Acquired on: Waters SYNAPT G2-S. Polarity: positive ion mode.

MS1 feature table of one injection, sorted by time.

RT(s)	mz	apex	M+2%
1293	313.827	1.5e2	-
1298	447.813	3.9e2	-
1298	370.052	2.6e2	-
1298	425.834	2.2e2	-
1298	496.336	1.4e2	-
1301	227.883	4.4e2	-
1301	394.789	3.2e2	-
1301	613.158	2.6e2	-
1301	252.874	2.6e2	-
1301	411.764	2.5e2	-
1301	396.799	2.1e2	-
1305	192.936	2.8e2	-
1305	319.854	2.5e2	-
1305	379.790	2.3e2	-
1305	457.768	2.2e2	-
1305	489.737	2.1e2	-
1305	250.914	2.1e2	-
1305	197.905	2.0e2	-
1305	461.775	2.0e2	-
1305	223.908	1.8e2	-
1305	283.884	1.8e2	-
1305	451.754	1.7e2	-
1305	404.813	1.6e2	-
1305	303.887	1.4e2	-
1309	347.852	5.4e2	-
1309	282.905	5.3e2	-
1309	411.795	3.2e2	-
1309	325.838	3.1e2	-
1309	332.948	2.8e2	-
1309	285.852	2.6e2	-
1309	217.893	2.3e2	-
1309	330.868	1.9e2	-
1309	486.760	1.9e2	-
1313	330.844	4.8e2	-
1313	419.776	4.5e2	-
1313	314.877	4.2e2	-
1313	234.898	4.2e2	-
1313	239.873	4.1e2	-
1313	242.883	2.8e2	-
1313	336.861	2.8e2	-
1313	305.864	2.7e2	-
1313	412.765	2.4e2	-
1313	492.773	2.1e2	-
1313	517.727	1.5e2	-
1318	295.871	7.3e2	-
1318	270.905	5.7e2	-
1318	414.270	4.7e2	-
1318	304.891	3.3e2	-
1318	314.846	2.9e2	-
1318	464.779	2.7e2	-
1318	376.852	2.6e2	-
1318	387.829	2.1e2	-
1321	301.845	7.2e2	-
1321	267.875	7.1e2	-
1321	318.863	4.9e2	-
1321	191.933	4.0e2	-
1321	297.838	3.9e2	-
1321	217.857	3.4e2	-
1321	270.919	3.4e2	-
1321	280.906	3.1e2	-
1321	164.930	2.5e2	-
1321	194.935	2.5e2	-
1321	202.929	2.3e2	-
1321	232.887	2.0e2	-
1321	307.825	1.7e2	-
1321	337.832	1.7e2	-
1326	357.843	6.6e2	-
1326	419.783	3.2e2	-
1326	396.789	3.0e2	-
1326	355.071	2.8e2	-
1326	334.827	2.6e2	-
1326	398.830	2.4e2	-
1326	298.901	1.8e2	-
1329	379.829	3.8e2	-
1329	367.798	3.2e2	-
1329	307.082	2.7e2	-
1329	362.920	2.6e2	-
1329	179.991	2.2e2	-
1333	280.868	4.2e2	-
1333	379.818	3.8e2	-
1333	367.827	3.8e2	-
1333	243.884	2.5e2	-
1333	431.800	2.0e2	-
1337	430.913	3.6e2	-
1337	302.074	2.7e2	-
1337	266.916	2.1e2	-
1337	411.767	2.1e2	-
1337	270.977	2.0e2	-
1337	365.832	2.0e2	-
1341	385.835	4.9e2	-
1341	140.960	4.9e2	-
1341	430.909	4.2e2	-
1341	216.937	2.8e2	-
1341	454.790	2.6e2	-
1341	391.818	2.3e2	-
1341	338.905	2.1e2	-
1341	387.802	2.1e2	-
1341	322.831	1.3e2	-
1345	396.792	4.2e2	-
1345	337.856	3.8e2	-
